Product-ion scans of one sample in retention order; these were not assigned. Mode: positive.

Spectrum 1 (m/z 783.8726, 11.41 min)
#	mz	norm. int. %
1	158.963	3
2	216.927	3
3	226.953	4
4	378.919	2
5	686.815	2
6	687.125	3
7	687.472	2
8	781.200	2
9	782.191	5
10	783.874	100

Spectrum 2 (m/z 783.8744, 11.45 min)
#	mz	norm. int. %
1	129.988	2
2	200.954	1
3	216.922	2
4	226.954	4
5	410.860	2
6	496.331	1
7	686.799	2
8	687.142	1
9	781.190	3
10	782.199	2
11	783.874	100

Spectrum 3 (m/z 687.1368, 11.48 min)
#	mz	norm. int. %
1	685.441	1
2	687.136	100

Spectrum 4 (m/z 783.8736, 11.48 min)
#	mz	norm. int. %
1	64.979	1
2	129.985	1
3	158.965	2
4	216.923	2
5	226.951	2
6	554.871	1
7	686.804	1
8	687.136	3
9	687.471	3
10	781.189	4
11	782.198	1
12	783.873	100

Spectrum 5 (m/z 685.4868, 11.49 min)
#	mz	norm. int. %
1	80.950	47
2	117.092	38
3	117.959	38
4	216.922	54
5	226.949	45
6	380.240	47
7	380.747	37
8	390.254	36
9	467.314	52
10	496.333	100
11	505.323	66
12	554.369	38
13	563.375	37
14	611.399	37
15	621.426	46
16	648.575	36
17	667.782	47
18	681.901	46
19	683.459	38

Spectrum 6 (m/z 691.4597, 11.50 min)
#	mz	norm. int. %
1	90.975	3
2	158.964	2
3	216.923	4
4	226.952	3
5	265.963	2
6	583.886	2
7	667.446	2
8	667.771	1
9	687.132	6
10	687.473	26
11	687.692	2
12	687.807	100
13	688.141	77
14	688.282	2
15	688.472	42
16	688.811	10
17	689.147	6
18	691.457	7

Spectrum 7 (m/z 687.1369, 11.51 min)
#	mz	norm. int. %
1	685.436	1
2	687.137	100

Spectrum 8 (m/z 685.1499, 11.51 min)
#	mz	norm. int. %
1	129.991	46
2	216.923	49
3	226.950	66
4	331.210	44
5	371.234	54
6	380.239	78
7	389.259	61
8	409.261	58
9	438.284	56
10	467.307	100
11	496.835	49
12	497.333	47
13	505.335	46
14	621.421	53
15	666.768	48
16	679.465	49
17	681.931	49

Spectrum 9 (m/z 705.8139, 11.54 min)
#	mz	norm. int. %
1	158.968	11
2	226.952	9
3	265.963	5
4	355.069	4
5	365.137	12
6	366.134	3
7	438.283	3
8	686.803	100
9	687.134	91
10	687.323	3
11	687.470	67
12	687.805	23
13	688.133	5
14	705.808	51

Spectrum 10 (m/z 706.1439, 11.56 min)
#	mz	norm. int. %
1	90.977	5
2	119.956	3
3	129.988	6
4	158.963	8
5	216.921	3
6	218.920	3
7	226.953	7
8	337.108	5
9	365.133	17
10	366.143	3
11	686.801	93
12	687.057	3
13	687.136	100
14	687.469	73
15	687.802	24
16	688.144	8
17	688.472	3
18	706.147	44

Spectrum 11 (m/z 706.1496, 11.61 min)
#	mz	norm. int. %
1	90.976	6
2	158.963	13
3	200.953	6
4	216.920	4
5	226.951	13
6	265.961	5
7	337.105	3
8	365.137	17
9	366.136	3
10	380.237	3
11	435.958	3
12	554.371	3
13	686.801	76
14	687.137	90
15	687.471	51
16	687.806	21
17	688.141	8
18	706.147	100

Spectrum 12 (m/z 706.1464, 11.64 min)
#	mz	norm. int. %
1	90.976	2
2	129.987	5
3	158.964	6
4	226.952	13
5	265.960	4
6	357.069	2
7	365.137	10
8	366.130	4
9	686.801	45
10	687.137	63
11	687.474	31
12	687.808	16
13	688.146	5
14	706.151	100

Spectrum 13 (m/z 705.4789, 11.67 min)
#	mz	norm. int. %
1	129.987	6
2	158.965	6
3	218.988	3
4	226.953	16
5	265.965	6
6	337.106	4
7	362.925	4
8	365.136	11
9	366.141	4
10	686.804	37
11	687.140	60
12	687.468	28
13	687.808	8
14	705.476	100

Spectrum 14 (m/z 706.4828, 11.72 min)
#	mz	norm. int. %
1	90.975	1
2	129.987	2
3	158.965	3
4	216.928	1
5	226.953	2
6	337.101	1
7	365.136	5
8	438.788	1
9	525.352	1
10	686.801	10
11	687.140	10
12	687.463	5
13	687.811	2
14	706.483	100

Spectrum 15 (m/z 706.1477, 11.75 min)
#	mz	norm. int. %
1	90.977	1
2	117.958	1
3	129.986	1
4	158.965	1
5	226.949	2
6	265.962	1
7	365.136	2
8	366.145	1
9	686.798	4
10	687.133	3
11	687.468	2
12	687.804	2
13	706.148	100

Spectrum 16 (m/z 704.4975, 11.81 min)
#	mz	norm. int. %
1	90.976	41
2	107.967	18
3	129.987	33
4	158.966	35
5	200.952	20
6	226.951	100
7	265.963	23
8	313.204	15
9	355.075	14
10	362.921	26
11	365.136	53
12	380.251	14
13	496.334	28
14	497.331	16
15	679.461	15
16	686.802	43
17	687.144	18
18	687.473	15

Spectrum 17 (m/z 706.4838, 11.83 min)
#	mz	norm. int. %
1	226.949	1
2	365.138	1
3	686.802	1
4	687.134	1
5	706.484	100

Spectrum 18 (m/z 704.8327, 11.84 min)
#	mz	norm. int. %
1	90.977	25
2	129.987	25
3	158.962	52
4	223.059	15
5	226.951	100
6	265.965	19
7	362.931	16
8	365.134	59
9	380.251	18
10	554.375	14
11	563.390	14

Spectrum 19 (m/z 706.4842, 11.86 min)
#	mz	norm. int. %
1	226.951	1
2	365.139	1
3	706.483	100

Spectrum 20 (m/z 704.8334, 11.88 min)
#	mz	norm. int. %
1	129.991	21
2	157.103	17
3	158.965	54
4	226.953	100
5	362.927	34
6	365.139	46
7	430.916	16
8	438.283	34
9	447.296	28
10	554.874	16
11	563.374	23
12	621.412	16

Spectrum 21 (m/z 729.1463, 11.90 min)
#	mz	norm. int. %
1	90.976	3
2	129.988	5
3	158.965	3
4	226.953	10
5	685.429	7
6	686.450	3
7	686.801	2
8	706.147	79
9	706.380	3
10	706.485	100
11	706.817	59
12	707.151	31
13	707.481	10
14	707.823	3
15	725.500	12
16	725.823	10
17	726.166	4

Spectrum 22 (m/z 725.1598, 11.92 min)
#	mz	norm. int. %
1	90.976	4
2	158.965	5
3	216.924	5
4	218.920	4
5	226.953	7
6	240.901	3
7	265.962	3
8	365.137	3
9	685.429	7
10	686.444	4
11	706.148	73
12	706.483	100
13	706.817	48
14	707.150	19
15	707.815	4
16	709.737	4
17	725.155	36

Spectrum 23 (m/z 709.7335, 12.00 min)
#	mz	norm. int. %
1	706.148	63
2	706.483	100
3	706.724	1
4	706.817	89
5	707.152	40
6	707.486	18
7	707.820	5
8	708.160	2
9	709.733	2

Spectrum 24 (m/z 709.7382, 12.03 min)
#	mz	norm. int. %
1	365.134	1
2	706.149	69
3	706.484	100
4	706.817	85
5	706.953	1
6	707.152	38
7	707.487	17
8	707.819	4
9	708.159	2
10	709.739	3

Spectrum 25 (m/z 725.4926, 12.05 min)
#	mz	norm. int. %
1	90.977	3
2	216.922	12
3	218.923	3
4	226.953	9
5	354.889	3
6	398.831	4
7	685.433	5
8	686.443	4
9	687.476	3
10	706.148	55
11	706.481	66
12	706.819	31
13	707.148	15
14	707.481	3
15	709.734	3
16	725.493	100

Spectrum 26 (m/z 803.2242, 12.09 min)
#	mz	norm. int. %
1	216.921	8
2	226.948	25
3	345.903	6
4	706.824	5
5	803.220	100

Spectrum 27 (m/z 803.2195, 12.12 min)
#	mz	norm. int. %
1	208.888	6
2	216.921	9
3	226.950	11
4	706.476	5
5	803.219	100

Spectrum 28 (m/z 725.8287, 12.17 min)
#	mz	norm. int. %
1	158.966	11
2	200.955	13
3	216.920	11
4	218.918	5
5	226.952	29
6	252.875	7
7	317.903	12
8	320.864	6
9	354.896	6
10	385.890	8
11	453.877	6
12	706.145	44
13	706.479	21
14	706.816	20
15	707.151	12
16	709.976	7
17	724.251	5
18	725.826	100

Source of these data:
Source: Homo sapiens
Acquired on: maXis
Preparation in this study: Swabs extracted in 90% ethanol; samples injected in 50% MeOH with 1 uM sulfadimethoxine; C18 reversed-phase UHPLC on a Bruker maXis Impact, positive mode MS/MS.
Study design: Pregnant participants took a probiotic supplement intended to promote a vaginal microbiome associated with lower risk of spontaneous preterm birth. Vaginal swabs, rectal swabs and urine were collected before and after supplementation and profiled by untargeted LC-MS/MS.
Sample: method: C18 RP-UHPLC, positive, Bruker maXis Impact; clinical group: pregnant; treatment: after probiotic supplement; material: rectal swab
Dataset: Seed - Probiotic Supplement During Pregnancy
